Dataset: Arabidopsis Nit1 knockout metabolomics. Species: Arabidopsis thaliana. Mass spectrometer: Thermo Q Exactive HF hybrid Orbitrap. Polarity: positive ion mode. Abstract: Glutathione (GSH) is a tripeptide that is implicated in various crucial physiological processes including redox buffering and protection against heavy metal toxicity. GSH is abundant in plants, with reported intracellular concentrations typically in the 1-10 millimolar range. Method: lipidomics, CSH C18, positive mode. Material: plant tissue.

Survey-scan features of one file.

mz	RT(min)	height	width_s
239.068	0.45	1.3e6	2
157.084	0.45	1.2e6	2
387.142	0.45	8.8e5	3
162.055	0.45	8.2e5	5
437.121	0.45	8.2e5	2
363.142	0.45	7.6e5	2
399.153	0.45	7.1e5	3
241.084	0.45	6.3e5	2
226.066	0.45	6.1e5	2
349.126	0.45	5.8e5	2
423.142	0.45	4.7e5	2
366.212	0.45	4.6e5	2
369.118	0.45	4.9e6	3
808.303	0.45	4.5e6	2
559.288	0.45	4.3e6	2
239.091	0.45	3.0e6	2
404.228	0.45	2.8e6	2
183.102	0.45	2.6e6	2
551.116	0.45	2.6e6	2
191.143	0.45	2.5e6	2
535.181	0.45	2.4e6	2
192.066	0.45	2.3e6	2
404.192	0.45	1.9e6	2
221.092	0.45	1.9e6	2
146.060	0.45	1.8e6	2
302.124	0.45	1.8e6	2
174.095	0.45	1.8e6	2
371.207	0.45	1.8e6	2
530.187	0.45	1.7e6	2
610.214	0.45	1.7e6	2
335.160	0.45	1.7e6	2
209.154	0.45	1.6e6	2
133.101	0.45	1.6e6	2
561.305	0.45	1.6e6	2
387.201	0.45	1.4e6	2
301.105	0.45	1.4e6	2
218.121	0.45	1.3e6	2
298.186	0.45	1.3e6	2
406.207	0.45	1.3e6	2
225.149	0.45	1.2e6	3
257.102	0.45	1.1e6	2
298.097	0.45	1.0e6	2
218.139	0.45	1.0e6	2
137.096	0.45	1.0e6	2
432.259	0.45	9.6e5	2
378.095	0.45	9.4e5	2
371.147	0.45	8.8e5	2
379.096	0.45	8.6e5	2
170.118	0.45	8.5e5	2
439.137	0.45	8.1e5	3
323.124	0.45	8.0e5	2
210.062	0.45	7.9e5	2
427.174	0.45	7.9e5	2
517.171	0.45	7.7e5	2
147.044	0.45	7.6e5	2
369.191	0.45	7.2e5	2
237.112	0.45	6.9e5	2
281.160	0.45	6.9e5	2
195.062	0.45	6.8e5	2
503.322	0.45	6.6e5	2
135.102	0.45	6.6e5	2
210.089	0.45	6.5e5	2
557.272	0.45	5.8e5	2
180.102	0.45	5.6e5	2
638.245	0.45	5.4e5	2
380.192	0.45	5.4e5	2
225.053	0.45	5.4e5	2
180.069	0.45	5.2e5	2
190.106	0.45	5.1e5	2
550.132	0.45	5.0e5	2
285.097	0.45	4.9e5	2
439.223	0.45	4.9e5	2
182.081	0.45	4.8e5	2
593.186	0.45	4.8e5	2
406.244	0.45	4.8e5	2
323.090	0.45	4.7e5	2
303.142	0.45	4.7e5	2
225.112	0.45	4.6e5	3
280.175	0.45	4.6e5	2
321.145	0.45	4.6e5	2
429.189	0.45	4.5e5	3
172.133	0.46	3.0e6	2
133.076	0.46	2.8e6	2
229.144	0.46	2.3e6	2
285.110	0.46	2.1e6	2
538.133	0.46	1.4e6	2
409.184	0.46	1.3e6	2
543.315	0.46	1.2e6	2
152.128	0.46	1.2e6	2
245.138	0.46	1.2e6	2
191.110	0.46	1.1e6	2
416.264	0.46	8.5e5	2
199.097	0.46	6.5e5	2
326.217	0.46	6.4e5	2
189.127	0.46	6.1e5	2
246.134	0.46	6.0e5	1
283.094	0.46	6.0e5	2
165.091	0.46	5.5e5	3
181.086	0.46	5.3e5	2
169.086	0.46	5.0e5	2
